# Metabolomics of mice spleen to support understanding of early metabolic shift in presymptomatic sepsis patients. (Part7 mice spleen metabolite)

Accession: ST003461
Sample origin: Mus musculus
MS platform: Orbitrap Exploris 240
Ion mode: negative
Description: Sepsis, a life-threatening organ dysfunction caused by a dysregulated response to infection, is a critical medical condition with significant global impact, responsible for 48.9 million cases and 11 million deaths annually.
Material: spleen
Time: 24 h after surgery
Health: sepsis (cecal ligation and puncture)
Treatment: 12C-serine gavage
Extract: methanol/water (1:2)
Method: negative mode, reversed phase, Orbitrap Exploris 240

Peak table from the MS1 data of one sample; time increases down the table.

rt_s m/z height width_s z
391 112.989 5.6e4 7 -
391 257.049 5.3e4 3 -
392 449.204 2.6e5 7 1
392 388.005 2.3e5 3 1
392 377.133 2.1e5 3 -
392 230.997 2.0e5 3 -
392 363.065 1.4e5 3 -
392 385.246 1.1e5 3 -
392 300.193 9.6e4 3 -
392 353.036 9.4e4 3 -
392 651.303 9.3e4 3 2
392 878.118 8.6e4 3 3
392 365.065 7.7e4 3 -
392 431.053 7.0e4 3 -
392 399.115 5.8e4 3 -
392 476.050 5.7e4 3 -
392 362.057 5.5e4 3 -
392 421.040 5.1e4 3 -
392 404.068 4.5e4 3 -
392 411.011 4.2e4 3 -
393 916.461 1.2e5 3 3
393 440.035 9.0e4 3 -
393 760.426 5.8e4 3 -
394 573.764 9.4e4 3 -
394 343.199 8.7e4 5 -
394 868.424 7.1e4 3 -
395 444.197 2.3e5 3 1
395 654.335 9.2e4 3 -
395 447.074 8.4e4 3 -
395 833.957 8.3e4 3 -
395 538.245 1.7e5 3 2
395 472.058 1.2e5 3 -
395 462.029 7.8e4 3 -
395 316.188 7.5e4 5 -
395 334.178 5.1e4 3 -
396 588.398 2.7e5 2 -
396 645.811 2.4e5 3 2
396 375.171 2.2e5 3 -
396 357.164 1.3e5 3 -
396 343.096 1.2e5 3 -
396 311.159 1.1e5 3 -
396 386.099 7.4e4 3 -
396 456.294 7.2e4 3 -
396 403.200 7.1e4 4 -
396 333.068 6.5e4 3 -
396 456.081 5.7e4 3 -
396 411.084 3.9e4 3 -
397 462.200 2.4e5 3 -
397 286.177 2.3e5 3 -
397 344.219 2.2e5 3 -
397 413.204 2.1e5 3 1
397 416.194 1.6e5 3 -
397 452.171 1.6e5 3 -
397 366.146 7.7e4 5 -
397 475.177 1.7e5 3 -
397 92.920 1.1e5 76 -
397 517.195 8.3e4 3 -
398 555.315 1.1e5 3 1
398 519.208 3.6e4 3 -
399 259.130 1.2e5 5 -
399 390.204 7.8e4 5 -
399 326.209 1.3e5 3 -
399 292.130 9.7e4 3 -
399 279.084 7.2e4 3 -
400 364.201 2.2e5 3 -
400 428.288 1.4e5 3 -
400 598.271 1.1e5 3 -
400 494.224 9.6e4 3 -
400 241.119 7.7e4 3 -
400 159.066 6.6e4 3 -
400 380.230 6.5e4 3 -
400 573.764 5.6e4 3 -
401 916.460 5.0e4 3 3
401 378.065 2.8e5 3 -
401 368.036 1.1e5 3 -
401 954.802 7.2e4 3 3
401 884.437 4.7e4 3 -
402 440.035 1.7e5 3 -
402 133.907 4.9e4 17 -
403 128.878 2.1e5 104 -
403 330.204 1.2e5 3 -
403 430.006 1.1e5 3 -
403 238.858 8.7e4 37 -
403 364.188 8.4e4 3 -
403 334.123 7.5e4 3 -
403 419.977 4.1e4 3 -
403 174.865 3.7e4 25 -
403 183.848 2.3e5 25 -
403 185.845 1.4e5 70 -
403 835.397 5.4e4 3 -
403 210.867 3.9e4 22 -
404 405.251 1.9e5 3 1
404 580.772 5.0e4 5 2
404 589.761 3.9e4 9 -
405 121.029 1.1e5 4 -
405 545.253 6.4e4 2 -
405 102.934 4.7e4 6 -
405 129.867 7.7e4 17 -
405 401.241 7.6e4 3 -
405 452.238 6.9e4 3 -
405 374.222 6.1e4 3 -
405 320.162 5.9e4 3 -
405 204.897 4.9e4 22 -
405 230.843 4.7e4 15 -
405 334.177 3.9e4 3 -
406 660.279 2.2e5 3 1
406 207.837 2.2e5 16 -
406 412.050 1.7e5 3 -
406 170.833 9.6e4 17 -
406 223.902 7.9e4 20 -
406 243.135 7.7e4 3 -
406 279.906 6.9e4 16 -
406 207.012 6.1e4 5 -
406 240.872 5.8e4 9 -
406 123.878 5.4e4 41 -
406 293.885 5.1e4 17 -
406 187.873 4.9e4 9 -
406 197.808 4.2e4 15 -
406 283.856 3.7e4 7 -
407 205.840 2.5e5 9 -
407 422.078 2.2e5 3 -
407 219.845 1.4e5 37 -
407 399.261 1.3e5 3 -
407 148.879 1.2e5 9 -
407 307.130 1.2e5 2 -
407 161.850 1.1e5 9 -
407 221.843 9.3e4 16 -
407 163.847 9.2e4 10 -
407 228.846 7.5e4 9 -
407 133.907 7.2e4 16 -
407 209.834 7.2e4 16 -
407 163.897 7.1e4 7 -
407 213.873 6.1e4 9 -
407 242.887 3.6e4 8 -
407 846.379 7.8e4 3 -
407 245.887 6.4e4 36 -
407 270.971 6.1e4 56 -
407 250.884 4.4e4 60 -
407 327.831 3.7e4 60 -
408 172.868 1.9e5 61 -
408 235.858 6.5e4 16 -
408 513.255 6.5e4 5 -
408 318.798 4.2e4 11 -
409 170.871 2.8e5 106 -
409 293.114 1.9e5 3 -
409 442.217 1.2e5 3 -
409 465.185 5.9e4 3 -
409 461.089 4.9e4 3 -
410 357.214 6.6e4 7 -
410 271.065 6.0e4 3 -
411 345.143 2.5e5 3 -
411 377.081 2.4e5 3 -
411 555.319 2.3e5 2 -
411 391.149 2.3e5 3 -
411 314.209 1.6e5 3 -
411 379.081 1.2e5 3 -
411 445.068 1.2e5 3 -
411 425.027 1.1e5 3 -
411 435.056 1.0e5 2 -
411 490.065 9.8e4 3 -
411 330.204 9.8e4 3 -
411 420.083 9.7e4 2 -
411 367.052 9.1e4 3 -
411 376.073 7.4e4 2 -
411 377.042 6.9e4 3 -
411 331.036 6.2e4 3 -
411 480.037 5.5e4 2 -
411 102.934 5.1e4 9 -
411 531.187 5.0e4 3 -
411 590.999 4.2e4 3 -
411 300.193 1.4e5 3 -
411 413.131 1.2e5 3 -
411 236.979 8.8e4 5 -
411 523.012 8.1e4 3 -
411 372.214 7.9e4 3 -
412 102.949 2.9e5 13 -
412 692.256 1.8e5 3 -
412 614.239 1.1e5 3 -
412 641.258 9.9e4 3 -
412 578.263 8.1e4 3 -
412 673.313 6.6e4 3 -
412 498.341 4.8e4 3 -
413 937.458 1.3e5 3 -
413 340.224 6.1e4 3 -
413 131.071 3.9e4 13 -
413 844.446 5.7e4 3 2
414 673.821 1.9e5 3 2
414 357.128 1.7e5 3 -
414 243.135 6.2e4 7 -
414 350.151 6.1e4 3 -
415 562.268 1.8e5 3 -
415 545.252 1.6e5 3 1
415 243.890 1.5e5 57 -
415 289.141 1.4e5 3 -
415 233.861 9.9e4 16 -
415 198.114 5.3e4 3 -
415 456.063 9.7e4 2 -
415 199.900 5.2e4 37 -
415 446.034 4.1e4 3 -
415 199.887 3.7e4 48 -
416 723.336 4.0e4 3 -
417 358.198 5.6e4 4 -
417 127.942 3.6e4 3 -
417 748.848 2.9e5 4 2
417 384.175 1.8e5 3 -
417 333.178 1.1e5 3 -
418 514.325 7.5e4 3 -
418 102.934 4.8e4 10 -
419 476.273 2.8e5 3 -
419 459.283 1.8e5 3 -
419 413.277 1.3e5 3 -
419 451.250 1.0e5 3 -
419 819.322 7.0e4 3 2
419 88.042 5.5e4 3 -
419 88.097 4.8e4 3 -
419 803.355 4.6e4 3 2
419 272.162 1.4e5 3 -
419 138.907 1.4e5 51 -
419 386.154 1.3e5 3 -
420 405.236 2.3e5 3 1
420 171.066 1.8e5 3 -
420 410.227 1.6e5 3 -
420 441.157 9.9e4 3 -
420 478.215 8.3e4 3 -
420 401.223 7.4e4 3 -
420 395.151 7.0e4 2 -
420 432.135 6.4e4 2 -
420 487.163 5.5e4 3 -
420 334.178 4.6e4 3 -
421 872.956 2.6e5 3 2
421 442.165 1.2e5 3 -
421 431.128 1.1e5 3 -
421 199.043 1.1e5 3 -
421 350.151 7.7e4 3 -
421 196.025 4.9e4 4 -
421 127.076 4.7e4 3 -
421 154.974 4.2e4 64 -
421 146.961 8.5e4 113 -
421 799.371 5.5e4 3 2
422 244.985 2.6e5 4 -
422 180.989 1.1e5 4 -
422 734.850 8.2e4 3 2
422 137.024 4.5e4 3 -
423 274.112 1.1e5 3 -
423 376.224 5.2e4 4 -
423 591.207 4.0e4 3 -
423 155.144 3.7e4 3 -
423 334.036 5.9e4 3 -
423 101.981 5.3e4 90 -
423 324.007 4.6e4 3 -
423 157.087 4.5e4 3 -
423 477.215 3.6e4 3 -
424 557.331 4.7e4 3 -
425 514.325 6.4e4 3 -
425 285.080 6.4e4 3 -
425 133.907 6.1e4 7 -
425 152.978 6.0e4 62 -
425 487.306 5.9e4 3 -
425 565.322 4.1e4 3 -
425 441.308 1.7e5 3 -
425 182.989 6.3e4 9 -
426 230.986 1.0e5 3 -
426 596.292 7.0e4 3 -
426 356.255 6.9e4 5 -
426 294.982 5.5e4 2 -
426 470.248 4.1e4 4 -
426 102.957 3.6e4 56 -
427 261.134 1.9e5 3 -
427 227.092 1.6e5 3 -
427 271.166 4.2e4 3 -
428 102.933 5.0e4 5 -
429 159.869 4.2e4 19 -
429 146.935 3.7e4 57 -
429 155.874 2.1e5 65 -
429 213.015 4.3e4 5 -
430 512.346 1.8e5 3 -
430 372.214 8.3e4 3 -
430 486.207 5.0e4 3 -
431 571.329 2.1e5 3 1
431 558.351 1.9e5 3 -
431 201.889 1.7e5 43 -
431 219.863 9.5e4 17 -
431 159.897 5.1e4 25 -
431 241.914 3.7e4 15 -
431 239.093 1.5e5 3 -
431 224.895 1.5e5 21 -
431 115.921 9.7e4 23 -
431 398.191 5.2e4 3 -
431 121.905 4.7e4 23 -
432 238.875 1.3e5 21 -
432 210.884 4.2e4 62 -
433 133.907 7.5e4 6 -
433 136.863 6.5e4 64 -
433 157.872 1.5e5 63 -
433 226.892 4.6e4 19 -
434 807.900 5.9e4 3 2
435 211.098 1.4e5 5 -
435 183.005 1.2e5 3 -
435 178.880 6.0e4 20 -
435 167.108 4.4e4 9 -
435 185.082 6.1e4 6 -
436 249.032 8.1e4 3 -
436 133.907 6.5e4 10 -
436 243.124 3.7e4 6 -
437 299.935 2.0e5 3 -
437 301.932 8.1e4 3 -
437 339.956 1.6e5 3 1
437 332.020 1.6e5 3 -
437 209.079 1.2e5 2 -
437 125.097 9.2e4 3 -
437 223.028 9.1e4 3 -
437 321.991 7.8e4 3 -
437 329.927 7.6e4 3 -
437 270.020 5.6e4 3 -
437 299.096 5.3e4 3 -
437 328.026 4.4e4 3 -
437 318.041 3.8e4 6 -
438 230.986 4.1e4 5 -
439 155.071 4.7e4 3 -
439 255.070 4.8e4 3 -
440 348.051 2.0e5 3 -
440 338.023 1.6e5 3 -
440 470.249 8.8e4 3 -
440 362.031 6.4e4 5 -
440 327.994 5.7e4 3 -
441 402.261 1.0e5 3 -
441 392.232 1.0e5 3 -
441 356.255 8.9e4 3 -
441 145.087 4.9e4 3 -
441 83.931 4.8e4 4 -
442 214.145 1.4e5 3 -
442 400.170 7.6e4 3 -
443 253.192 2.5e5 3 -
443 357.197 1.3e5 3 -
444 236.096 2.3e5 3 -
444 385.961 1.4e5 3 -
444 255.062 9.9e4 3 -
444 371.255 4.5e4 5 -
445 223.028 1.6e5 3 -
445 375.933 5.0e4 3 -
445 491.301 2.4e5 3 1
445 518.320 1.8e5 3 1
445 287.198 1.7e5 3 -
445 185.082 9.6e4 3 -
445 514.307 7.5e4 5 -
446 554.393 2.8e5 3 -
446 455.324 1.7e5 3 1
447 210.077 7.3e4 3 -
447 251.129 4.8e4 2 -
448 299.027 7.3e4 4 -
448 403.197 3.9e4 3 -
450 165.979 2.0e5 3 -
450 159.103 4.6e4 3 -
451 168.103 6.0e4 3 -
452 231.103 1.4e5 2 -
452 185.118 8.0e4 3 -
452 269.086 6.1e4 3 -
453 188.951 6.7e4 3 -
453 294.065 6.6e4 3 -
454 228.161 2.3e5 3 -
454 417.213 8.6e4 3 -
456 250.976 2.7e5 3 -
456 134.988 1.4e5 3 -
456 152.035 7.8e4 3 -
456 345.156 7.2e4 3 -
456 287.150 5.8e4 3 -
456 102.934 5.9e4 29 -
457 159.103 4.3e4 3 -
458 221.082 6.7e4 3 -
459 631.404 1.9e5 3 -
459 604.385 1.6e5 3 -
459 614.414 1.4e5 3 -
459 568.408 1.3e5 2 -
459 627.391 9.8e4 3 -
460 358.841 4.7e4 80 -
461 299.198 2.3e5 3 -
461 431.229 1.6e5 3 1
461 413.191 6.5e4 3 -
461 175.942 5.3e4 55 -
462 329.085 1.1e5 3 -
462 384.861 7.3e4 79 -
462 415.234 4.4e4 3 -
464 387.099 2.3e5 3 -
464 199.134 1.4e5 3 -
464 133.907 8.6e4 13 -
464 173.118 7.1e4 5 -
464 423.076 6.7e4 3 -
464 598.854 4.8e4 82 -
464 297.047 1.6e5 3 -
465 281.027 1.7e5 3 -
465 227.129 7.6e4 5 -
466 416.207 9.5e4 3 -
466 348.220 5.8e4 3 -
466 428.150 5.0e4 4 -
466 327.164 4.2e4 3 -
467 253.144 9.2e4 4 -
468 462.878 9.9e4 93 -
468 211.134 4.6e4 5 -
468 624.707 3.9e4 57 -
468 744.784 4.0e4 22 -
